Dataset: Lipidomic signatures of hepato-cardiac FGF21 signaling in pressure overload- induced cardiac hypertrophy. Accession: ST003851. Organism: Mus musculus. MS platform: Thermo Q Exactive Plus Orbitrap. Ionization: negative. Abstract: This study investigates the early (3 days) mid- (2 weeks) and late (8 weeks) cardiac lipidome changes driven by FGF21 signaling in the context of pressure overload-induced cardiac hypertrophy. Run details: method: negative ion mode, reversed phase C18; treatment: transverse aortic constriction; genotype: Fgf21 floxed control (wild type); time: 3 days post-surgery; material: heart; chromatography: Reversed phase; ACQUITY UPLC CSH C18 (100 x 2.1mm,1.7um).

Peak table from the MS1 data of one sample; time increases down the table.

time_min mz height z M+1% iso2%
10.67 267.010 6.7e4 - - -
10.68 840.471 1.0e5 - - -
10.68 235.003 6.7e4 - - -
10.68 867.469 6.6e4 - - -
10.68 623.054 6.3e4 - - -
10.69 838.597 3.4e5 1 58 -
10.71 917.436 9.9e4 - - -
10.71 868.482 6.7e4 - - -
10.73 507.029 1.0e5 - - -
10.73 1494.127 8.4e4 - - -
10.73 922.438 6.7e4 - - -
10.73 555.030 6.5e4 - - -
10.73 613.051 6.2e4 - - -
10.74 710.504 3.0e5 1 48 19
10.74 850.469 2.2e5 1 64 -
10.74 535.022 8.1e4 - - -
10.74 477.038 6.8e4 - - -
10.75 918.437 1.5e5 1 71 -
10.75 471.009 8.3e4 - - -
10.75 445.032 7.1e4 - - -
10.75 413.026 6.4e4 - - -
10.76 613.517 1.0e5 - - -
10.76 561.019 7.8e4 - - -
10.77 773.838 9.7e4 - - -
10.77 607.042 6.9e4 - - -
10.77 904.502 6.6e4 - - -
10.77 509.044 6.6e4 - - -
10.78 878.478 1.4e5 - - -
10.78 651.048 9.6e4 - - -
10.78 915.441 7.4e4 - - -
10.78 1326.071 7.2e4 - - -
10.80 914.437 7.9e4 - - -
10.81 311.169 1.5e5 - - -
10.81 920.436 1.4e5 1 59 -
10.81 775.251 8.1e4 1 58 -
10.81 521.044 7.1e4 - - -
10.82 531.027 6.2e4 - - -
10.83 201.858 3.2e5 - - -
10.83 900.487 2.9e5 1 58 -
10.83 584.526 2.6e5 - - -
10.83 157.900 1.2e5 - - -
10.83 633.558 7.3e4 - - -
10.83 679.059 6.2e4 - - -
10.84 922.476 3.4e5 - - -
10.84 842.533 2.1e5 1 60 -
10.84 349.014 7.3e4 - - -
10.84 160.978 7.3e4 - - -
10.84 859.619 6.8e4 - - -
10.87 585.530 9.2e4 - - -
10.87 481.333 8.9e4 - - -
10.88 629.557 8.9e4 - - -
10.89 523.023 6.5e4 - - -
10.90 913.445 1.2e5 - - -
10.91 628.553 1.5e5 - - -
10.91 1085.724 9.7e4 - - -
10.91 949.490 7.9e4 1 59 -
10.91 1072.404 6.2e4 - - -
10.91 499.041 6.2e4 - - -
10.92 1245.707 3.0e5 1 92 41
10.92 1131.730 1.8e5 1 98 41
10.92 623.034 7.5e4 - - -
10.93 212.997 9.1e4 - - -
10.94 952.487 1.3e5 - - -
10.94 872.544 7.5e4 1 59 -
10.95 955.491 9.0e4 - - -
10.95 943.456 7.1e4 - - -
10.98 792.605 1.9e5 - - -
10.98 193.086 7.0e4 - - -
10.99 200.119 1.2e5 - - -
10.99 230.988 6.7e4 - - -
11.01 245.004 8.6e4 - - -
11.02 619.022 6.3e4 - - -
11.07 314.861 8.8e4 - - -
11.08 212.910 3.1e5 - - -
11.09 816.634 1.2e5 - - -
11.09 235.000 9.9e4 - - -
11.09 212.997 8.6e4 - - -
11.10 334.824 6.9e4 - - -
11.11 340.860 6.5e4 - - -
11.13 349.817 8.3e4 - - -
11.14 704.525 8.0e4 - - -
11.15 894.625 3.2e5 1 57 20
11.15 359.846 1.3e5 - - -
11.15 230.988 7.6e4 - - -
11.15 805.581 6.9e4 - - -
11.15 855.597 6.9e4 - - -
11.16 675.518 2.0e5 - - -
11.16 456.833 8.3e4 - - -
11.17 287.904 2.7e5 - - -
11.17 401.882 2.4e5 1 25 -
11.17 173.925 2.3e5 - - -
11.17 332.828 1.8e5 - - -
11.17 301.956 1.6e5 1 22 -
11.17 229.861 1.6e5 - - -
11.17 1235.801 1.3e5 1 71 -
11.17 219.832 1.2e5 - - -
11.17 216.846 9.4e4 - - -
11.17 243.914 7.4e4 - - -
11.17 277.875 7.1e4 - - -
11.19 322.798 6.6e4 - - -
11.21 259.901 3.1e5 - - -
11.22 202.856 2.2e5 - - -
11.22 804.578 1.4e5 - - -
11.22 762.546 8.0e4 1 59 -
11.23 256.907 1.3e5 - - -
11.23 287.013 6.7e4 - - -
11.24 212.997 8.8e4 - - -
11.25 814.599 2.4e5 1 55 -
11.25 358.849 6.9e4 - - -
11.26 906.625 3.0e5 - - -
11.26 804.633 1.6e5 1 33 -
11.26 736.521 1.1e5 1 54 -
11.26 876.488 7.6e4 - - -
11.28 622.543 2.4e5 1 39 -
11.28 283.001 1.2e5 - - -
11.28 340.941 6.8e4 - - -
11.30 840.614 2.9e5 1 57 -
11.30 925.492 1.8e5 - - -
11.30 782.563 9.4e4 - - -
11.31 907.629 1.8e5 - - -
11.32 802.578 9.3e4 1 51 -
11.33 926.494 9.5e4 - - -
11.38 931.457 1.0e5 - - -
11.38 249.978 7.1e4 - - -
11.39 860.544 1.4e5 - - -
11.39 1090.415 1.0e5 - - -
11.41 892.482 3.0e5 - - -
11.41 943.490 1.4e5 - - -
11.42 230.988 7.6e4 - - -
11.42 1089.417 7.2e4 - - -
11.43 731.544 7.9e4 - - -
11.43 1091.416 7.1e4 - - -
11.44 465.018 9.6e4 - - -
11.44 335.014 8.0e4 - - -
11.44 932.460 6.5e4 - - -
11.45 849.459 1.5e5 1 66 -
11.45 333.019 1.1e5 - - -
11.45 800.455 1.0e5 - - -
11.45 918.488 7.3e4 - - -
11.46 940.487 2.6e5 - - -
11.46 893.485 2.1e5 1 32 -
11.46 351.009 1.2e5 - - -
11.46 477.018 6.6e4 - - -
11.47 730.541 1.6e5 - - -
11.47 868.482 8.0e4 1 61 -
11.47 861.547 6.7e4 - - -
11.49 212.997 9.7e4 - - -
11.49 779.581 8.1e4 - - -
11.50 917.486 1.6e5 - - -
11.50 866.630 1.4e5 1 55 -
11.50 778.578 9.3e4 - - -
11.50 161.912 7.1e4 - - -
11.51 245.004 7.2e4 - - -
11.51 621.038 6.6e4 - - -
11.52 819.575 2.0e5 1 26 -
11.52 243.953 1.1e5 - - -
11.52 495.029 6.4e4 - - -
11.53 746.551 1.9e5 - - -
11.53 363.010 6.9e4 - - -
11.56 818.572 3.2e5 - - -
11.56 747.554 7.9e4 - - -
11.58 230.988 8.9e4 - - -
11.58 1048.405 8.3e4 1 69 -
11.59 265.011 9.5e4 - - -
11.59 245.004 7.5e4 - - -
11.59 305.003 7.5e4 - - -
11.60 818.533 1.1e5 1 42 -
11.60 266.990 6.8e4 - - -
11.61 889.446 1.2e5 1 61 44
11.64 856.609 2.4e5 1 61 -
11.64 898.476 1.8e5 - - -
11.66 848.476 6.3e4 - - -
11.67 932.640 9.5e4 - - -
11.68 743.598 2.7e5 - - -
11.69 917.607 2.8e5 1 59 22
11.69 212.997 8.5e4 - - -
11.69 230.988 6.9e4 - - -
11.70 952.559 3.3e5 1 58 -
11.70 793.600 1.1e5 1 47 -
11.70 820.619 9.4e4 1 52 -
11.70 245.004 6.3e4 - - -
11.70 848.618 6.2e4 - - -
11.72 743.612 2.1e5 1 48 -
11.72 871.617 1.4e5 1 58 -
11.73 951.560 2.2e5 - - -
11.73 744.602 1.2e5 - - -
11.73 881.485 1.0e5 1 38 -
11.75 954.562 8.9e4 - - -
11.75 230.988 6.9e4 - - -
11.76 924.493 1.2e5 - - -
11.76 915.462 1.0e5 - - -
11.76 245.004 6.4e4 - - -
11.77 880.481 2.2e5 - - -
11.77 929.485 1.9e5 1 63 24
11.77 187.977 1.3e5 - - -
11.77 435.008 7.4e4 - - -
11.78 875.475 6.9e4 - - -
11.79 187.106 7.5e4 - - -
11.80 783.565 8.8e4 - - -
11.81 222.884 2.2e5 - - -
